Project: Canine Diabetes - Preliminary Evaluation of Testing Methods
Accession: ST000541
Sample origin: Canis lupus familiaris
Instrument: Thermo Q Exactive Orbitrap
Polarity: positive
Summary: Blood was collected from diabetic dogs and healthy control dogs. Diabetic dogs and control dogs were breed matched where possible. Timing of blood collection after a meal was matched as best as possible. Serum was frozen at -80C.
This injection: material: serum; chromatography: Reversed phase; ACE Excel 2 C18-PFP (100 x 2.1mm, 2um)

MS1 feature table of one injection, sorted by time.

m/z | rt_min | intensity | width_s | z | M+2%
149.0594 | 9.75 | 2.3e5 | 2 | - | -
83.5168 | 9.75 | 2.1e5 | 2 | - | -
89.5066 | 9.76 | 1.4e6 | 3 | - | -
233.0777 | 9.76 | 1.3e6 | 2 | 1 | -
82.0221 | 9.76 | 6.6e5 | 4 | - | -
211.0959 | 9.76 | 2.5e5 | 2 | - | -
102.0066 | 9.78 | 3.0e5 | 3 | - | -
79.0178 | 9.78 | 2.3e5 | 5 | - | -
82.0220 | 9.79 | 5.7e5 | 1 | - | -
82.5371 | 9.79 | 3.3e5 | 1 | - | -
90.5067 | 9.79 | 3.2e5 | 2 | - | -
83.5168 | 9.79 | 2.3e5 | 4 | - | -
89.5066 | 9.79 | 1.4e6 | 1 | - | -
286.2004 | 9.80 | 7.2e5 | 3 | 1 | -
82.0221 | 9.80 | 6.3e5 | 4 | - | -
295.1508 | 9.81 | 2.1e5 | 3 | - | -
90.5067 | 9.84 | 3.4e5 | 2 | - | -
185.1166 | 9.85 | 3.3e5 | 3 | 1 | -
162.0672 | 9.85 | 4.4e5 | 2 | 2 | -
203.1273 | 9.85 | 2.2e5 | 2 | - | -
70.0124 | 9.85 | 8.6e5 | 14 | - | -
130.0650 | 9.85 | 2.7e5 | 2 | - | -
516.2978 | 9.85 | 2.2e5 | 4 | - | -
79.0177 | 9.85 | 2.0e5 | 1 | - | -
82.5371 | 9.86 | 3.4e5 | 8 | - | -
102.0061 | 9.86 | 2.9e5 | 5 | - | -
89.5066 | 9.87 | 1.4e6 | 1 | - | -
82.0221 | 9.87 | 6.1e5 | 2 | - | -
79.0178 | 9.87 | 2.0e5 | 1 | - | -
193.0855 | 9.87 | 3.7e5 | 2 | 1 | -
99.0138 | 9.87 | 2.1e5 | 4 | - | -
327.2155 | 9.88 | 2.6e5 | 2 | 1 | -
216.1588 | 9.88 | 5.5e5 | 3 | - | -
363.2154 | 9.88 | 5.3e5 | 2 | 1 | -
83.5167 | 9.89 | 2.0e5 | 1 | - | -
89.5066 | 9.89 | 1.4e6 | 1 | - | -
185.0804 | 9.90 | 3.8e5 | 2 | 1 | -
90.5067 | 9.90 | 3.6e5 | 3 | - | -
231.0757 | 9.90 | 1.9e5 | 2 | - | -
89.5066 | 9.90 | 1.3e6 | 2 | - | -
82.0220 | 9.90 | 5.9e5 | 1 | - | -
79.0178 | 9.91 | 2.1e5 | 2 | - | -
442.3362 | 9.91 | 2.1e5 | 5 | - | -
99.0138 | 9.92 | 2.2e5 | 5 | - | -
327.2155 | 9.92 | 2.8e5 | 2 | - | -
223.1686 | 9.93 | 4.0e5 | 4 | 1 | -
82.5371 | 9.93 | 2.9e5 | 2 | - | -
83.5168 | 9.94 | 2.1e5 | 3 | - | -
89.5066 | 9.95 | 1.4e6 | 1 | - | -
82.0221 | 9.95 | 6.1e5 | 8 | - | -
90.5067 | 9.95 | 3.9e5 | 5 | - | -
79.0178 | 9.95 | 2.1e5 | 3 | - | -
102.0065 | 9.96 | 2.9e5 | 5 | - | -
222.1459 | 9.96 | 3.0e5 | 8 | - | -
89.5066 | 9.97 | 1.3e6 | 2 | - | -
74.0600 | 9.98 | 5.1e5 | 30 | - | -
132.1017 | 9.99 | 2.2e5 | 3 | - | -
216.1588 | 9.99 | 1.3e6 | 2 | 1 | -
200.1640 | 9.99 | 4.7e5 | 8 | 1 | -
159.5301 | 10.00 | 4.6e5 | 3 | 2 | -
346.0699 | 10.00 | 2.9e5 | 3 | - | -
194.5541 | 10.00 | 2.3e5 | 2 | - | -
377.0782 | 10.00 | 2.1e5 | 2 | - | -
151.1114 | 10.00 | 2.1e5 | 21 | - | -
304.1145 | 10.00 | 5.7e5 | 2 | - | -
175.5355 | 10.00 | 3.3e5 | 2 | 2 | -
152.5603 | 10.00 | 2.0e5 | 2 | 2 | -
123.0439 | 10.00 | 1.4e6 | 2 | 1 | -
172.0572 | 10.00 | 1.0e6 | 2 | 2 | -
119.0490 | 10.00 | 6.9e5 | 2 | 1 | -
273.0748 | 10.00 | 6.3e5 | 2 | 2 | -
147.0438 | 10.00 | 6.1e5 | 2 | 1 | -
201.5700 | 10.00 | 4.3e5 | 3 | 2 | -
223.0491 | 10.00 | 3.7e5 | 2 | 2 | -
107.0484 | 10.00 | 3.1e5 | 2 | - | -
601.2057 | 10.00 | 2.3e5 | 2 | 1 | -
208.0596 | 10.00 | 1.9e5 | 2 | - | -
194.0519 | 10.01 | 1.2e6 | 2 | 1 | -
224.1276 | 10.01 | 6.3e5 | 2 | 1 | -
153.5273 | 10.01 | 4.4e5 | 3 | 2 | -
835.3706 | 10.01 | 3.1e5 | 2 | 1 | 21
164.0683 | 10.01 | 2.7e5 | 3 | - | -
413.6374 | 10.01 | 2.5e5 | 1 | 2 | -
305.0433 | 10.01 | 2.4e5 | 2 | - | -
402.1325 | 10.01 | 2.4e5 | 3 | - | -
366.0847 | 10.01 | 2.0e5 | 3 | 1 | -
160.5493 | 10.01 | 1.8e5 | 2 | - | -
480.2769 | 10.01 | 1.1e6 | 3 | 1 | 7
538.2796 | 10.01 | 6.7e5 | 4 | 1 | -
181.0439 | 10.01 | 2.0e5 | 2 | - | -
230.1745 | 10.01 | 6.8e5 | 2 | 1 | -
70.0124 | 10.01 | 5.9e5 | 1 | - | -
462.2660 | 10.01 | 5.4e5 | 3 | 1 | -
212.1638 | 10.01 | 3.2e5 | 2 | - | -
252.1563 | 10.02 | 3.9e5 | 2 | - | -
554.2445 | 10.02 | 7.5e5 | 4 | 1 | 11
113.0354 | 10.02 | 2.3e5 | 5 | - | -
377.1846 | 10.02 | 2.2e5 | 2 | 1 | -
90.5067 | 10.03 | 3.3e5 | 1 | - | -
169.1219 | 10.03 | 2.0e5 | 38 | 1 | -
265.0811 | 10.03 | 3.8e5 | 2 | 1 | -
216.1953 | 10.03 | 3.3e5 | 2 | 1 | -
83.5168 | 10.04 | 1.8e5 | 3 | - | -
89.5066 | 10.05 | 1.2e6 | 3 | - | -
70.0124 | 10.05 | 7.2e5 | 3 | - | -
90.5067 | 10.06 | 3.7e5 | 2 | - | -
82.0220 | 10.06 | 6.4e5 | 1 | - | -
310.2002 | 10.06 | 3.0e5 | 2 | 1 | -
82.5371 | 10.07 | 3.0e5 | 11 | - | -
237.1090 | 10.07 | 2.0e5 | 3 | - | -
102.0066 | 10.07 | 3.0e5 | 5 | - | -
79.0177 | 10.07 | 2.2e5 | 2 | - | -
193.1219 | 10.07 | 2.1e5 | 2 | - | -
90.5067 | 10.08 | 4.0e5 | 1 | - | -
223.1686 | 10.08 | 3.8e5 | 5 | 1 | -
82.0221 | 10.09 | 5.7e5 | 2 | - | -
195.1374 | 10.10 | 7.3e5 | 2 | 1 | -
91.5044 | 10.10 | 1.9e5 | 6 | - | -
102.0065 | 10.10 | 3.0e5 | 4 | - | -
90.5067 | 10.12 | 4.2e5 | 2 | - | -
89.5066 | 10.12 | 1.4e6 | 3 | - | -
95.0438 | 10.12 | 2.6e5 | 7 | - | -
83.5168 | 10.12 | 2.2e5 | 5 | - | -
82.0221 | 10.12 | 5.9e5 | 3 | - | -
79.0177 | 10.12 | 2.0e5 | 2 | - | -
79.0177 | 10.15 | 2.1e5 | 2 | - | -
89.5066 | 10.15 | 1.3e6 | 3 | - | -
213.1455 | 10.16 | 1.5e6 | 3 | 1 | -
191.1636 | 10.16 | 1.1e6 | 2 | 1 | -
311.1455 | 10.16 | 2.2e5 | 2 | 1 | -
209.1166 | 10.17 | 3.8e5 | 2 | 1 | -
347.2293 | 10.18 | 2.1e5 | 2 | 1 | -
82.0221 | 10.18 | 6.0e5 | 2 | - | -
90.5067 | 10.18 | 4.7e5 | 5 | - | -
83.5168 | 10.19 | 2.4e5 | 3 | - | -
89.5066 | 10.20 | 1.4e6 | 1 | - | -
103.0313 | 10.20 | 5.0e5 | 85 | - | -
84.0637 | 10.20 | 3.0e5 | 6 | - | -
88.0756 | 10.20 | 2.7e5 | 17 | - | -
82.0220 | 10.20 | 6.1e5 | 2 | - | -
95.0438 | 10.21 | 2.7e5 | 5 | - | -
99.0138 | 10.21 | 2.4e5 | 20 | - | -
89.5066 | 10.21 | 1.4e6 | 1 | - | -
82.0221 | 10.22 | 6.4e5 | 5 | - | -
89.5066 | 10.24 | 1.3e6 | 1 | - | -
74.0600 | 10.25 | 5.3e5 | 16 | 1 | -
102.0065 | 10.25 | 3.1e5 | 9 | - | -
95.0438 | 10.25 | 3.2e5 | 12 | - | -
90.5067 | 10.26 | 4.7e5 | 3 | - | -
82.5371 | 10.26 | 3.2e5 | 11 | - | -
83.5168 | 10.27 | 2.2e5 | 2 | - | -
79.0178 | 10.28 | 2.2e5 | 12 | - | -
90.5067 | 10.28 | 4.8e5 | 1 | - | -
70.0124 | 10.28 | 7.5e5 | 33 | - | -
91.5044 | 10.28 | 2.0e5 | 7 | - | -
89.5066 | 10.29 | 1.3e6 | 2 | - | -
83.5168 | 10.29 | 2.1e5 | 1 | - | -
221.0913 | 10.29 | 2.0e5 | 2 | - | -
102.0609 | 10.29 | 3.2e5 | 14 | - | -
83.5168 | 10.30 | 2.3e5 | 1 | - | -
82.5370 | 10.32 | 3.2e5 | 1 | - | -
500.3781 | 10.32 | 2.0e5 | 5 | 1 | -
311.1456 | 10.32 | 2.1e5 | 3 | 1 | -
170.0596 | 10.33 | 1.0e6 | 2 | 1 | -
393.2236 | 10.33 | 6.1e5 | 2 | 1 | -
175.0518 | 10.33 | 6.0e5 | 2 | 2 | -
154.5386 | 10.33 | 5.1e5 | 2 | 2 | -
225.6110 | 10.33 | 4.4e5 | 2 | 2 | -
317.2101 | 10.33 | 8.6e5 | 2 | 1 | -
388.2682 | 10.33 | 6.1e5 | 2 | 1 | -
291.1945 | 10.33 | 1.9e5 | 2 | 1 | -
83.5167 | 10.35 | 2.2e5 | 1 | - | -
208.0388 | 10.35 | 6.3e5 | 85 | - | -
123.0487 | 10.35 | 1.1e6 | 241 | - | -
82.0221 | 10.36 | 6.4e5 | 5 | - | -
91.5044 | 10.36 | 1.9e5 | 1 | - | -
89.5066 | 10.36 | 1.2e6 | 2 | - | -
90.5067 | 10.37 | 5.1e5 | 6 | - | -
82.5371 | 10.37 | 2.9e5 | 2 | - | -
427.2655 | 10.38 | 1.9e5 | 2 | 1 | -
79.0177 | 10.38 | 1.9e5 | 2 | - | -
313.1975 | 10.38 | 1.8e5 | 5 | 1 | -
288.2160 | 10.39 | 3.3e5 | 2 | 1 | -
291.2157 | 10.39 | 2.0e5 | 4 | 1 | -
92.5223 | 10.39 | 3.6e5 | 13 | - | -
102.0068 | 10.40 | 2.9e5 | 3 | - | -
88.0756 | 10.40 | 2.6e5 | 6 | - | -
82.5370 | 10.40 | 3.0e5 | 1 | - | -
89.5066 | 10.40 | 1.3e6 | 3 | - | -
83.5168 | 10.40 | 2.3e5 | 4 | - | -
90.5067 | 10.41 | 5.5e5 | 2 | - | -
91.5044 | 10.41 | 2.2e5 | 9 | - | -
89.5066 | 10.42 | 1.2e6 | 2 | - | -
310.2002 | 10.43 | 2.4e5 | 2 | - | -
169.0749 | 10.43 | 2.3e5 | 2 | 2 | -
82.0221 | 10.43 | 5.8e5 | 3 | - | -
250.1429 | 10.44 | 6.3e5 | 2 | 1 | -
92.5223 | 10.44 | 3.2e5 | 22 | - | -
79.0177 | 10.44 | 2.1e5 | 5 | - | -
102.0062 | 10.44 | 3.0e5 | 5 | - | -
123.0801 | 10.45 | 3.1e5 | 3 | - | -
82.5371 | 10.45 | 2.7e5 | 5 | - | -
97.5144 | 10.45 | 2.3e5 | 32 | - | -
427.2654 | 10.46 | 1.0e6 | 2 | 1 | 4
242.6320 | 10.46 | 4.2e5 | 2 | 2 | -
89.5066 | 10.47 | 1.2e6 | 3 | - | -
405.2834 | 10.47 | 5.8e5 | 2 | 1 | -
387.2728 | 10.47 | 2.2e5 | 2 | 1 | -
90.5067 | 10.47 | 5.5e5 | 4 | - | -
177.0780 | 10.48 | 5.0e5 | 2 | 1 | -
95.0437 | 10.48 | 2.8e5 | 11 | - | -
207.1010 | 10.49 | 4.9e5 | 2 | 1 | -
255.1217 | 10.49 | 2.3e5 | 2 | 1 | -
155.1062 | 10.49 | 3.0e5 | 5 | 1 | -
90.5067 | 10.51 | 5.7e5 | 2 | - | -
337.2362 | 10.52 | 2.0e5 | 2 | 1 | -
79.0178 | 10.52 | 1.9e5 | 7 | - | -
82.0221 | 10.53 | 5.3e5 | 1 | - | -
289.1538 | 10.53 | 6.1e5 | 2 | 1 | -
91.5044 | 10.53 | 2.3e5 | 1 | - | -
266.1718 | 10.55 | 1.4e6 | 2 | 1 | -
182.5986 | 10.55 | 3.5e5 | 2 | 2 | -
88.0756 | 10.55 | 2.7e5 | 25 | - | -
90.5067 | 10.55 | 5.7e5 | 3 | - | -
130.0649 | 10.55 | 9.5e5 | 2 | 1 | -
102.0055 | 10.55 | 2.6e5 | 3 | - | -
248.1674 | 10.55 | 1.9e5 | 2 | - | -
172.0751 | 10.56 | 2.1e5 | 2 | - | -
210.0519 | 10.56 | 2.5e5 | 2 | 1 | -
89.5066 | 10.58 | 1.0e6 | 2 | - | -
91.5044 | 10.58 | 2.2e5 | 3 | - | -
405.2834 | 10.58 | 3.5e5 | 2 | 1 | -
242.6320 | 10.58 | 3.2e5 | 2 | 2 | -
387.2727 | 10.59 | 4.2e5 | 2 | 1 | -
422.3100 | 10.59 | 2.1e5 | 2 | 1 | -
89.0081 | 10.60 | 1.9e5 | 9 | - | -
89.5066 | 10.60 | 1.1e6 | 2 | - | -
90.5067 | 10.60 | 6.3e5 | 4 | - | -
82.0221 | 10.60 | 6.0e5 | 3 | - | -
83.5168 | 10.60 | 2.5e5 | 3 | - | -
323.1453 | 10.60 | 1.9e5 | 4 | 1 | -
79.0177 | 10.61 | 1.8e5 | 6 | - | -
209.1530 | 10.61 | 1.9e5 | 2 | - | -
227.1634 | 10.61 | 1.1e6 | 2 | 1 | -
102.0069 | 10.62 | 2.7e5 | 3 | - | -
82.0221 | 10.63 | 5.5e5 | 3 | - | -
82.5371 | 10.63 | 2.8e5 | 13 | - | -
83.5168 | 10.63 | 2.1e5 | 4 | - | -
89.5066 | 10.65 | 1.0e6 | 2 | - | -
238.1429 | 10.65 | 2.4e5 | 2 | 1 | -
89.0080 | 10.65 | 1.9e5 | 4 | - | -
214.1794 | 10.66 | 2.2e5 | 13 | - | -
236.1614 | 10.66 | 2.4e5 | 13 | - | -
237.0862 | 10.67 | 9.1e5 | 2 | 1 | -
102.0062 | 10.67 | 2.9e5 | 4 | - | -
89.5066 | 10.67 | 1.1e6 | 2 | - | -
82.0220 | 10.67 | 5.7e5 | 3 | - | -
256.1072 | 10.68 | 2.6e5 | 2 | 1 | -
83.5168 | 10.69 | 2.0e5 | 2 | - | -
208.0800 | 10.69 | 7.5e5 | 2 | 2 | -
90.5067 | 10.69 | 6.5e5 | 4 | - | -
464.2817 | 10.69 | 3.8e5 | 4 | - | -
482.2925 | 10.69 | 2.6e5 | 4 | 1 | -
187.5666 | 10.69 | 1.9e5 | 2 | - | -
295.1530 | 10.70 | 5.7e5 | 2 | 1 | -
210.1846 | 10.70 | 3.8e5 | 2 | 1 | -
317.1349 | 10.70 | 2.5e5 | 2 | 1 | -
89.5066 | 10.72 | 1.1e6 | 1 | - | -
82.0220 | 10.72 | 5.6e5 | 2 | - | -
90.5067 | 10.72 | 6.7e5 | 2 | - | -
95.0438 | 10.72 | 2.8e5 | 5 | - | -
103.0365 | 10.72 | 2.3e5 | 85 | - | -
89.5066 | 10.73 | 9.5e5 | 1 | - | -
89.0080 | 10.73 | 1.9e5 | 4 | - | -
79.0177 | 10.73 | 1.9e5 | 3 | - | -
558.4202 | 10.74 | 2.1e5 | 5 | 1 | -
83.5168 | 10.74 | 2.1e5 | 2 | - | -
353.2312 | 10.76 | 1.0e6 | 2 | 1 | -
335.2205 | 10.76 | 9.3e5 | 2 | 1 | -
216.6059 | 10.76 | 3.5e5 | 2 | 2 | -
317.2101 | 10.76 | 2.7e5 | 2 | 1 | -
246.1243 | 10.76 | 2.1e5 | 2 | 2 | -
90.5067 | 10.77 | 7.0e5 | 2 | - | -
82.0221 | 10.77 | 5.5e5 | 3 | - | -
102.0055 | 10.77 | 2.6e5 | 1 | - | -
70.0125 | 10.78 | 6.5e5 | 31 | - | -
89.5066 | 10.78 | 1.1e6 | 2 | - | -
90.5067 | 10.79 | 6.8e5 | 1 | - | -
91.5044 | 10.79 | 3.0e5 | 16 | - | -
89.0080 | 10.79 | 1.9e5 | 3 | - | -
102.0072 | 10.79 | 3.0e5 | 4 | - | -
82.0221 | 10.81 | 5.2e5 | 6 | - | -
512.3337 | 10.81 | 2.2e5 | 2 | 1 | -
249.1476 | 10.81 | 1.9e5 | 2 | 1 | -
482.2926 | 10.83 | 4.0e5 | 4 | - | -
522.2849 | 10.83 | 3.0e5 | 4 | 1 | -
464.2816 | 10.83 | 3.0e5 | 4 | 1 | -
89.5066 | 10.83 | 1.0e6 | 2 | - | -
538.2498 | 10.83 | 2.9e5 | 4 | 1 | -
517.3298 | 10.84 | 1.9e5 | 4 | - | -
90.5067 | 10.85 | 7.3e5 | 3 | - | -
246.2420 | 10.85 | 1.4e6 | 2 | 1 | -
89.0081 | 10.85 | 1.9e5 | 1 | - | -
225.9985 | 10.86 | 2.1e5 | 2 | - | -
187.1258 | 10.86 | 2.5e5 | 2 | 1 | -
90.5067 | 10.87 | 7.6e5 | 2 | - | -
127.0563 | 10.87 | 2.7e5 | 2 | - | -
358.2577 | 10.87 | 2.0e5 | 3 | 1 | -
296.0909 | 10.87 | 1.9e5 | 2 | - | -
169.0624 | 10.87 | 1.4e6 | 3 | 2 | -
89.5066 | 10.87 | 1.0e6 | 3 | - | -
112.0755 | 10.87 | 5.8e5 | 2 | 1 | -
148.5492 | 10.87 | 5.1e5 | 2 | - | -
147.5695 | 10.87 | 3.7e5 | 3 | - | -
86.0963 | 10.87 | 3.7e5 | 3 | - | -
215.5778 | 10.87 | 2.4e5 | 2 | 2 | -
158.0808 | 10.88 | 1.3e6 | 2 | 1 | -
135.5597 | 10.88 | 1.3e6 | 3 | - | -
199.1072 | 10.88 | 3.5e5 | 2 | 1 | -
106.0411 | 10.88 | 1.9e5 | 2 | - | -
276.1173 | 10.88 | 1.8e5 | 2 | - | -
157.5544 | 10.88 | 1.8e5 | 2 | - | -
251.1268 | 10.88 | 2.1e5 | 2 | 1 | -
91.5044 | 10.88 | 3.3e5 | 2 | - | -
352.1534 | 10.88 | 2.4e5 | 3 | 1 | -
467.0940 | 10.88 | 2.1e5 | 2 | 1 | -
311.1267 | 10.88 | 1.9e5 | 2 | 1 | -
90.5067 | 10.89 | 7.5e5 | 1 | - | -
89.0081 | 10.90 | 1.9e5 | 2 | - | -
89.5066 | 10.90 | 9.7e5 | 1 | - | -
82.0220 | 10.90 | 4.7e5 | 1 | - | -
90.5067 | 10.90 | 8.3e5 | 1 | - | -
95.0438 | 10.91 | 2.8e5 | 7 | - | -
102.5322 | 10.92 | 7.0e5 | 310 | - | -
83.5168 | 10.92 | 2.1e5 | 2 | - | -
89.0080 | 10.92 | 2.1e5 | 2 | - | -
261.1089 | 10.92 | 2.9e5 | 3 | 1 | -
91.5044 | 10.93 | 3.2e5 | 2 | - | -
174.5591 | 10.93 | 3.7e5 | 2 | 2 | -
195.0725 | 10.93 | 3.1e5 | 2 | 2 | -
90.5067 | 10.93 | 7.6e5 | 2 | - | -
82.0221 | 10.93 | 5.6e5 | 5 | - | -
205.6137 | 10.94 | 7.0e5 | 2 | 2 | -
348.2734 | 10.94 | 2.0e5 | 2 | 1 | -
534.3152 | 10.94 | 1.9e5 | 2 | 1 | -
353.2288 | 10.95 | 1.2e6 | 2 | 1 | -
313.2363 | 10.95 | 6.2e5 | 2 | - | -
275.6436 | 10.95 | 5.9e5 | 2 | 1 | -
296.1568 | 10.95 | 2.0e5 | 3 | 2 | -
235.1133 | 10.95 | 1.9e5 | 2 | 2 | -
89.0081 | 10.95 | 1.9e5 | 1 | - | -
90.5067 | 10.97 | 9.0e5 | 4 | - | -
92.5223 | 10.98 | 3.0e5 | 15 | - | -
82.5371 | 10.98 | 2.6e5 | 4 | - | -
89.0080 | 10.98 | 2.2e5 | 1 | - | -
102.0065 | 10.98 | 2.9e5 | 4 | - | -
95.0438 | 10.98 | 2.8e5 | 6 | - | -
83.5168 | 10.99 | 2.2e5 | 2 | - | -
104.1067 | 11.00 | 5.9e5 | 2 | 1 | -
89.5066 | 11.00 | 9.8e5 | 4 | - | -
89.0081 | 11.00 | 2.3e5 | 2 | - | -
327.1403 | 11.00 | 2.6e5 | 2 | 1 | -
91.5044 | 11.01 | 3.4e5 | 6 | - | -
89.0080 | 11.02 | 2.3e5 | 1 | - | -
239.1270 | 11.03 | 2.1e5 | 3 | 1 | -
261.1089 | 11.04 | 6.6e5 | 3 | 1 | -
82.5371 | 11.04 | 2.7e5 | 15 | - | -
89.0080 | 11.05 | 2.4e5 | 2 | - | -
90.5067 | 11.05 | 9.0e5 | 3 | - | -
74.0600 | 11.06 | 6.8e5 | 141 | - | -
427.2656 | 11.06 | 1.3e6 | 4 | 1 | 4
295.2259 | 11.06 | 6.1e5 | 2 | 1 | -
89.0081 | 11.06 | 2.2e5 | 2 | - | -
192.1378 | 11.07 | 1.0e6 | 2 | 1 | -
205.6137 | 11.07 | 9.0e5 | 2 | 2 | -
313.2364 | 11.07 | 8.1e5 | 2 | 1 | -
327.1405 | 11.07 | 3.8e5 | 3 | 1 | -
348.2734 | 11.07 | 3.4e5 | 2 | 1 | -
185.1165 | 11.07 | 1.8e5 | 3 | 1 | -
92.5223 | 11.07 | 2.6e5 | 2 | - | -
91.5044 | 11.08 | 3.7e5 | 4 | - | -
89.5066 | 11.08 | 9.4e5 | 1 | - | -
405.2836 | 11.08 | 6.0e5 | 4 | 1 | 5
222.1189 | 11.08 | 3.2e5 | 4 | - | -
195.1739 | 11.08 | 2.7e5 | 2 | 1 | -
199.1688 | 11.08 | 2.0e5 | 3 | - | -
82.0221 | 11.09 | 5.2e5 | 3 | - | -
83.5168 | 11.09 | 2.0e5 | 1 | - | -
90.5067 | 11.10 | 9.0e5 | 1 | - | -
89.0081 | 11.10 | 2.6e5 | 1 | - | -
89.5066 | 11.11 | 9.7e5 | 2 | - | -
95.0438 | 11.11 | 2.7e5 | 8 | - | -
616.4623 | 11.11 | 1.9e5 | 5 | - | -
88.0756 | 11.12 | 2.8e5 | 24 | - | -
83.5168 | 11.12 | 1.8e5 | 1 | - | -
89.0081 | 11.12 | 2.4e5 | 1 | - | -
167.0699 | 11.12 | 1.9e5 | 2 | - | -
89.5066 | 11.13 | 1.1e6 | 1 | - | -
82.0221 | 11.13 | 5.1e5 | 2 | - | -
500.3791 | 11.13 | 2.2e5 | 7 | 1 | -
